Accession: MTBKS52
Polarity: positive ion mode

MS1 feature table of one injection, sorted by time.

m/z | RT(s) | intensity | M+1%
177.065 | 52 | 3.6e1 | -
120.070 | 52 | 3.3e1 | -
118.089 | 52 | 4.4e1 | -
247.063 | 52 | 3.3e1 | -
221.035 | 53 | 1.6e1 | -
159.057 | 54 | 2.5e1 | -
277.031 | 54 | 1.9e1 | -
111.050 | 55 | 2.2e1 | -
120.068 | 56 | 1.7e1 | -
134.052 | 56 | 4.4e1 | -
527.163 | 56 | 3.9e1 | -
432.175 | 56 | 3.7e1 | -
448.171 | 56 | 3.4e1 | -
259.094 | 56 | 3.2e1 | -
462.188 | 56 | 2.6e1 | -
1570.496 | 56 | 2.2e1 | -
219.101 | 56 | 2.1e1 | -
725.205 | 57 | 4.9e1 | -
686.255 | 57 | 4.1e1 | -
1054.822 | 57 | 3.9e1 | -
1080.273 | 57 | 3.3e1 | -
134.048 | 57 | 2.5e1 | -
1578.511 | 57 | 1.9e1 | -
1732.534 | 57 | 1.8e1 | -
1063.239 | 57 | 1.6e1 | -
1032.313 | 57 | 4.8e1 | -
690.200 | 57 | 4.8e1 | -
414.049 | 57 | 3.7e1 | -
542.141 | 57 | 3.7e1 | -
696.230 | 57 | 3.6e1 | 61
112.051 | 57 | 2.4e1 | -
525.663 | 57 | 2.1e1 | -
115.041 | 57 | 2.1e1 | -
106.054 | 57 | 1.2e1 | -
775.149 | 58 | 3.3e1 | -
370.081 | 58 | 2.5e1 | -
777.138 | 58 | 2.3e1 | -
306.009 | 59 | 2.5e1 | -
247.051 | 60 | 1.7e1 | -
889.046 | 60 | 1.0e1 | -
397.047 | 60 | 3.0e1 | -
116.077 | 60 | 1.2e1 | -
163.068 | 60 | 1.2e1 | -
495.024 | 61 | 3.6e1 | -
128.957 | 62 | 1.3e1 | -
321.970 | 62 | 2.4e1 | -
141.970 | 63 | 1.8e1 | -
133.058 | 63 | 1.5e1 | -
139.041 | 63 | 1.2e1 | -
275.993 | 64 | 2.7e1 | -
115.045 | 64 | 1.2e1 | -
134.051 | 64 | 1.0e1 | -
158.968 | 65 | 1.0e1 | -
324.977 | 65 | 2.1e1 | -
167.981 | 65 | 9.1e0 | -
322.975 | 66 | 4.2e1 | -
335.061 | 66 | 1.0e1 | -
382.084 | 66 | 4.5e1 | -
177.962 | 66 | 1.6e1 | -
152.068 | 67 | 8.6e0 | -
205.956 | 67 | 3.1e1 | -
185.005 | 67 | 3.0e1 | -
365.009 | 67 | 9.1e0 | -
115.042 | 68 | 1.2e1 | -
363.006 | 69 | 3.8e1 | -
325.047 | 69 | 3.0e1 | -
130.054 | 69 | 2.1e1 | -
111.036 | 69 | 1.1e1 | -
130.972 | 71 | 2.3e1 | -
139.034 | 71 | 1.3e1 | -
275.996 | 72 | 2.0e1 | -
158.968 | 72 | 3.3e1 | -
158.962 | 73 | 2.7e1 | -
128.956 | 73 | 2.9e1 | -
114.975 | 74 | 1.0e1 | -
189.042 | 75 | 1.6e1 | -
152.059 | 76 | 2.9e1 | -
139.042 | 76 | 2.0e1 | -
460.211 | 76 | 1.9e1 | -
145.964 | 76 | 1.7e1 | -
383.096 | 77 | 9.1e0 | -
136.063 | 78 | 4.4e1 | -
130.093 | 78 | 4.2e1 | -
350.080 | 78 | 1.6e1 | -
459.202 | 78 | 1.3e1 | -
147.082 | 78 | 1.3e1 | -
139.050 | 79 | 1.7e1 | -
143.964 | 79 | 1.5e1 | -
124.044 | 80 | 2.2e1 | -
157.018 | 80 | 1.3e1 | -
186.964 | 80 | 1.2e1 | -
141.963 | 80 | 4.9e1 | -
247.049 | 80 | 1.0e1 | -
117.939 | 80 | 1.0e1 | -
114.972 | 80 | 9.8e0 | -
127.044 | 81 | 1.3e1 | -
158.965 | 82 | 3.1e1 | -
125.026 | 82 | 1.4e1 | -
141.020 | 82 | 1.0e1 | -
229.160 | 83 | 1.0e1 | -
448.970 | 83 | 1.0e1 | -
191.024 | 84 | 2.8e1 | -
407.011 | 84 | 1.2e1 | -
401.960 | 84 | 3.5e1 | -
469.973 | 84 | 2.4e1 | -
131.041 | 84 | 1.0e1 | -
269.975 | 85 | 3.8e1 | -
435.965 | 85 | 3.7e1 | -
104.055 | 85 | 3.3e1 | -
123.059 | 85 | 2.2e1 | -
433.968 | 85 | 2.1e1 | -
431.959 | 85 | 1.5e1 | -
467.001 | 85 | 1.0e1 | -
189.046 | 85 | 1.0e1 | -
381.083 | 85 | 2.9e1 | -
273.956 | 85 | 2.4e1 | -
130.970 | 86 | 2.5e1 | -
434.954 | 86 | 1.7e1 | -
413.954 | 87 | 1.1e1 | -
202.954 | 87 | 9.4e0 | -
277.040 | 87 | 1.5e1 | -
125.026 | 88 | 4.9e1 | -
443.959 | 88 | 1.4e1 | -
143.038 | 89 | 4.1e1 | -
227.021 | 89 | 3.7e1 | -
322.593 | 89 | 3.0e1 | -
643.170 | 89 | 1.2e1 | -
287.980 | 89 | 3.2e1 | -
187.112 | 89 | 2.5e1 | -
405.988 | 89 | 1.8e1 | -
147.033 | 90 | 3.8e1 | -
175.031 | 90 | 3.6e1 | -
348.078 | 90 | 3.5e1 | -
201.962 | 91 | 3.4e1 | -
322.005 | 91 | 2.0e1 | -
175.116 | 91 | 1.6e1 | -
291.960 | 92 | 1.7e1 | -
104.112 | 92 | 1.5e1 | -
130.972 | 92 | 2.7e1 | -
332.139 | 93 | 1.5e1 | -
381.081 | 93 | 9.1e0 | -
256.135 | 94 | 3.0e1 | -
186.957 | 94 | 1.2e1 | -
153.046 | 94 | 9.1e0 | -
128.958 | 95 | 2.4e1 | -
117.938 | 95 | 1.1e1 | -
170.084 | 96 | 2.2e1 | -
228.973 | 96 | 3.4e1 | -
229.980 | 97 | 1.3e1 | -
211.970 | 97 | 1.6e1 | -
143.962 | 97 | 1.6e1 | -
182.086 | 99 | 1.8e1 | -
111.029 | 100 | 1.0e1 | -
514.131 | 101 | 1.8e1 | -
166.060 | 102 | 2.5e1 | -
130.969 | 105 | 2.6e1 | -
135.949 | 105 | 9.1e0 | -
117.938 | 105 | 1.5e1 | -
114.970 | 106 | 9.1e0 | -
145.934 | 106 | 1.5e1 | -
313.580 | 108 | 9.1e0 | -
514.137 | 108 | 1.9e1 | -
159.971 | 108 | 1.0e1 | -
186.963 | 110 | 2.0e1 | -
344.000 | 110 | 1.0e1 | -
538.130 | 110 | 1.0e1 | -
128.954 | 111 | 3.3e1 | -
205.129 | 112 | 9.1e0 | -
666.082 | 112 | 3.8e1 | 47
229.158 | 112 | 3.6e1 | -
275.567 | 112 | 2.4e1 | -
189.002 | 113 | 1.6e1 | -
471.054 | 113 | 1.1e1 | -
269.165 | 113 | 3.7e1 | -
189.960 | 113 | 3.6e1 | -
152.062 | 113 | 3.6e1 | -
119.055 | 113 | 2.7e1 | -
241.161 | 114 | 2.4e1 | -
328.153 | 114 | 1.9e1 | -
259.048 | 114 | 1.3e1 | -
159.034 | 115 | 9.1e0 | -
158.007 | 115 | 1.5e1 | -
145.944 | 115 | 1.4e1 | -
169.018 | 116 | 3.9e1 | -
189.129 | 116 | 1.8e1 | -
114.971 | 117 | 1.6e1 | -
143.966 | 117 | 9.1e0 | -
133.110 | 118 | 3.8e1 | -
121.064 | 119 | 2.1e1 | -
260.164 | 119 | 1.8e1 | -
130.971 | 119 | 3.8e1 | -
229.162 | 119 | 2.3e1 | -
219.139 | 120 | 1.8e1 | -
311.128 | 120 | 1.3e1 | -
141.966 | 121 | 4.2e1 | -
233.151 | 121 | 2.7e1 | -
116.074 | 122 | 2.8e1 | -
284.105 | 123 | 4.9e1 | -
193.129 | 123 | 1.4e1 | -
114.971 | 125 | 1.2e1 | -
241.157 | 126 | 1.4e1 | -
112.962 | 126 | 1.0e1 | -
111.987 | 126 | 8.4e0 | -
115.965 | 126 | 9.1e0 | -
158.008 | 127 | 1.6e1 | -
229.155 | 127 | 2.2e1 | -
139.026 | 127 | 9.1e0 | -
143.965 | 128 | 9.7e0 | -
102.017 | 128 | 9.1e0 | -
141.961 | 130 | 4.2e1 | 12
145.051 | 130 | 1.1e1 | -
171.999 | 130 | 9.1e0 | -
115.974 | 131 | 1.0e1 | -
420.111 | 132 | 2.8e1 | -
143.968 | 132 | 1.0e1 | -
158.006 | 132 | 2.4e1 | -
150.058 | 133 | 3.5e1 | -
114.973 | 133 | 1.6e1 | -
111.025 | 135 | 1.6e1 | -
137.066 | 135 | 1.0e1 | -
159.971 | 136 | 9.1e0 | -
296.133 | 136 | 1.9e1 | -
130.012 | 137 | 1.2e1 | -
145.931 | 137 | 1.9e1 | -
186.961 | 138 | 2.7e1 | -
114.972 | 139 | 1.6e1 | -
140.055 | 139 | 1.3e1 | -
303.160 | 139 | 1.3e1 | -
112.958 | 139 | 1.0e1 | -
111.023 | 140 | 1.4e1 | -
117.936 | 141 | 9.5e0 | -
203.058 | 141 | 2.0e1 | -
141.963 | 142 | 4.0e1 | -
554.725 | 142 | 9.1e0 | -
115.968 | 143 | 1.1e1 | -
243.052 | 144 | 1.3e1 | -
145.934 | 144 | 1.3e1 | -
193.932 | 145 | 1.1e1 | -
156.975 | 146 | 9.1e0 | -
169.051 | 147 | 3.2e1 | -
138.057 | 148 | 1.1e1 | -
111.988 | 150 | 1.1e1 | -
116.074 | 150 | 1.1e1 | -
113.001 | 151 | 1.3e1 | -
189.965 | 151 | 4.6e1 | -
243.992 | 151 | 1.9e1 | -
114.975 | 152 | 1.3e1 | -
103.057 | 153 | 2.9e1 | -
137.062 | 155 | 3.7e1 | -
130.013 | 156 | 1.1e1 | -
368.102 | 156 | 4.9e1 | -
141.962 | 156 | 3.3e1 | -
186.965 | 157 | 2.3e1 | -
370.008 | 159 | 3.4e1 | -
155.036 | 159 | 1.7e1 | -
385.116 | 159 | 1.6e1 | -
145.935 | 160 | 1.5e1 | -
195.127 | 160 | 1.4e1 | -
159.967 | 161 | 9.1e0 | -
221.129 | 162 | 1.9e1 | -
100.512 | 162 | 9.1e0 | -
102.016 | 162 | 1.5e1 | -
309.103 | 162 | 8.1e0 | -
186.963 | 163 | 2.8e1 | -
171.026 | 165 | 1.1e1 | -
177.056 | 165 | 9.1e0 | -
115.967 | 167 | 1.4e1 | -
405.177 | 167 | 1.3e1 | -
114.973 | 168 | 1.2e1 | -
156.968 | 168 | 1.2e1 | -
145.934 | 169 | 1.2e1 | -
111.982 | 170 | 1.1e1 | -
233.157 | 171 | 4.8e1 | -
132.106 | 171 | 1.5e1 | -
189.130 | 172 | 2.0e1 | -
169.983 | 172 | 9.1e0 | -
130.014 | 173 | 1.5e1 | -
156.974 | 173 | 8.4e0 | -
186.959 | 174 | 3.1e1 | -
130.971 | 174 | 4.9e1 | -
135.106 | 176 | 2.2e1 | -
110.020 | 178 | 1.0e1 | -
128.955 | 178 | 4.4e1 | -
102.014 | 180 | 1.5e1 | -
114.976 | 180 | 1.3e1 | -
130.009 | 181 | 8.5e0 | -
169.980 | 182 | 1.0e1 | -
145.938 | 182 | 1.6e1 | -
314.099 | 183 | 1.5e1 | -
110.020 | 183 | 1.1e1 | -
159.965 | 183 | 9.1e0 | -
502.131 | 183 | 2.7e1 | -
114.974 | 184 | 1.6e1 | -
112.956 | 185 | 8.5e0 | -
117.933 | 185 | 8.1e0 | -
229.162 | 187 | 3.3e1 | -
265.164 | 188 | 2.9e1 | -
111.986 | 188 | 1.2e1 | -
141.964 | 189 | 3.6e1 | -
229.156 | 189 | 3.2e1 | -
112.020 | 189 | 9.1e0 | -
117.940 | 191 | 1.4e1 | -
145.934 | 191 | 1.1e1 | -
100.511 | 191 | 9.7e0 | -
186.963 | 192 | 3.1e1 | -
165.065 | 193 | 1.0e1 | -
145.936 | 194 | 1.7e1 | -
156.972 | 195 | 1.1e1 | -
158.009 | 196 | 2.6e1 | -
112.020 | 197 | 1.0e1 | -
128.955 | 197 | 4.4e1 | -
115.969 | 197 | 1.2e1 | -
169.988 | 197 | 9.0e0 | -
338.096 | 198 | 9.1e0 | -
156.978 | 199 | 9.2e0 | -
171.072 | 199 | 1.4e1 | -
111.023 | 200 | 3.1e1 | -
130.015 | 200 | 1.1e1 | -
757.228 | 200 | 2.3e1 | -
110.017 | 200 | 1.3e1 | -
263.147 | 201 | 9.1e0 | -
114.974 | 202 | 1.4e1 | -
112.962 | 203 | 1.1e1 | -
145.932 | 204 | 1.0e1 | -
258.896 | 204 | 8.3e0 | -
743.225 | 204 | 8.1e0 | 62
158.007 | 204 | 2.7e1 | -
186.963 | 204 | 2.6e1 | -
551.926 | 204 | 1.0e1 | -
145.939 | 205 | 1.4e1 | -
110.021 | 206 | 1.1e1 | -
100.510 | 207 | 1.2e1 | -
789.240 | 208 | 9.1e0 | -
117.935 | 209 | 1.2e1 | -
111.990 | 209 | 1.5e1 | -
171.999 | 210 | 1.4e1 | -
156.971 | 211 | 1.1e1 | -
145.933 | 211 | 1.3e1 | -
186.963 | 212 | 2.8e1 | -
158.010 | 212 | 2.7e1 | -
115.967 | 212 | 1.2e1 | -
182.983 | 212 | 8.1e0 | -
112.961 | 212 | 9.6e0 | -
127.082 | 213 | 2.2e1 | -
347.142 | 213 | 3.9e1 | -
117.095 | 213 | 3.0e1 | -
102.015 | 215 | 1.2e1 | -
186.958 | 215 | 2.2e1 | -
436.178 | 216 | 4.5e1 | -
680.082 | 216 | 2.6e1 | -
114.975 | 216 | 1.0e1 | -
169.977 | 216 | 9.1e0 | -
608.614 | 216 | 3.6e1 | -
582.780 | 216 | 1.4e1 | -
427.148 | 217 | 1.3e1 | -
158.006 | 217 | 2.6e1 | -
693.086 | 217 | 1.5e1 | -
112.964 | 217 | 1.1e1 | -
439.197 | 218 | 2.0e1 | -
112.019 | 218 | 1.1e1 | -
130.017 | 218 | 1.1e1 | -
139.025 | 220 | 8.1e0 | -
145.936 | 221 | 1.3e1 | -
565.170 | 221 | 9.1e0 | -
452.182 | 221 | 9.1e0 | -
147.049 | 222 | 1.2e1 | -
171.995 | 222 | 1.1e1 | -
401.167 | 222 | 4.3e1 | -
141.965 | 223 | 3.5e1 | 12
114.975 | 223 | 1.1e1 | -
743.208 | 223 | 2.3e1 | -
115.972 | 223 | 8.2e0 | -
117.939 | 224 | 1.2e1 | -
169.974 | 225 | 9.1e0 | -
154.998 | 225 | 9.1e0 | -
126.966 | 225 | 8.6e0 | -
112.958 | 225 | 8.2e0 | -
128.955 | 226 | 3.8e1 | -
743.221 | 226 | 2.4e1 | -
110.021 | 226 | 1.8e1 | -
100.513 | 226 | 9.1e0 | -
186.964 | 227 | 2.9e1 | -
681.085 | 228 | 3.5e1 | -
597.153 | 228 | 3.1e1 | -
614.157 | 228 | 2.2e1 | -
680.076 | 228 | 4.3e1 | -
338.555 | 228 | 3.5e1 | 40
177.055 | 229 | 1.3e1 | -
675.079 | 229 | 1.1e1 | -
727.209 | 229 | 2.4e1 | -
177.064 | 229 | 1.3e1 | -
680.083 | 230 | 4.2e1 | -
169.982 | 231 | 1.2e1 | -
603.133 | 231 | 4.1e1 | -
1214.211 | 231 | 3.8e1 | -
318.038 | 231 | 1.9e1 | -
339.558 | 231 | 1.2e1 | -
1741.466 | 232 | 2.5e1 | -
1216.240 | 232 | 2.3e1 | -
225.153 | 232 | 1.6e1 | -
